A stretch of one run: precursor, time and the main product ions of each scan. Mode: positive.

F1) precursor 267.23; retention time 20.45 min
249.1940 100
231.2227 10
221.2465 17
197.1366 5
183.1483 29
179.1951 6
165.1848 9
151.1157 8
137.1523 8
123.0960 11

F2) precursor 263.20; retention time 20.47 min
245.2241 100
203.2135 5
193.1579 5
189.2339 8
163.2138 9
151.1193 15
149.1891 15
137.1064 6
135.0950 19
123.1235 8

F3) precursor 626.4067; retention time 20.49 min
609.3872 100
607.9777 4
563.6157 2
553.3365 22
552.6760 2
341.8177 2
341.1994 48
339.3550 2
309.2917 3
285.2534 5

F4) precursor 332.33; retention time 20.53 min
315.2678 29
314.2635 100
304.2646 7
290.3476 9
275.3124 5
272.2196 16
262.2686 6
178.1609 7
170.1040 5
91.0491 8

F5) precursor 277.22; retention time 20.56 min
259.2221 100
221.2289 21
203.1495 61
175.1209 50
165.1327 19
163.1845 19
151.1648 31
149.1187 23
135.0398 24
111.0780 20

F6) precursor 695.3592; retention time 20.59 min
687.2006 36
686.5127 100
678.5850 57
677.7681 26
639.3904 13
637.5157 29
636.6631 6
486.3784 7
309.3818 13
227.1743 16

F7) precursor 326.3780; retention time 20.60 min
309.3627 8
308.2846 34
298.3281 100
290.3063 7
267.2504 4
266.2953 5
234.2919 1
228.2101 2
166.1698 2
123.1447 2

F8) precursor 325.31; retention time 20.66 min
307.2965 100
289.2946 46
193.1421 13
191.1762 12
179.2115 11
165.1416 20
151.1624 18
137.1001 16
123.1071 36
109.0913 18

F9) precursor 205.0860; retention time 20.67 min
205.0881 78
177.1290 45
177.0917 41
163.1497 50
149.1319 81
149.0970 41
135.1167 59
135.0806 100
121.1011 74
94.9776 32

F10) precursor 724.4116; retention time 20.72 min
707.7009 88
706.5776 100
705.6495 24
694.4199 23
675.4139 26
661.3546 41
638.5226 60
637.5436 32
626.6649 42
364.2696 25

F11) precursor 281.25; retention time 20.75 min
264.2125 23
263.2213 100
246.2488 10
245.1947 17
235.2634 38
207.1421 31
197.1434 13
183.1534 11
151.1386 14
137.0998 12

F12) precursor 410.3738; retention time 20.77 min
393.3495 48
392.4024 100
374.4576 21
369.2426 20
364.2622 6
354.4142 6
350.3606 8
334.3303 4
308.2971 4
139.9440 8

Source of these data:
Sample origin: Homo sapiens
Mass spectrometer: LTQ Orbitrap Velos
Material: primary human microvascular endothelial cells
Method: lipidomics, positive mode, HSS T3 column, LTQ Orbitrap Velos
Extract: MPLEx chloroform phase (lipids)
Treatment: mock infection
Time: 36 h
Project: Primary human microvascular endothelial cells lipidome response to an icMERS (GNPS)
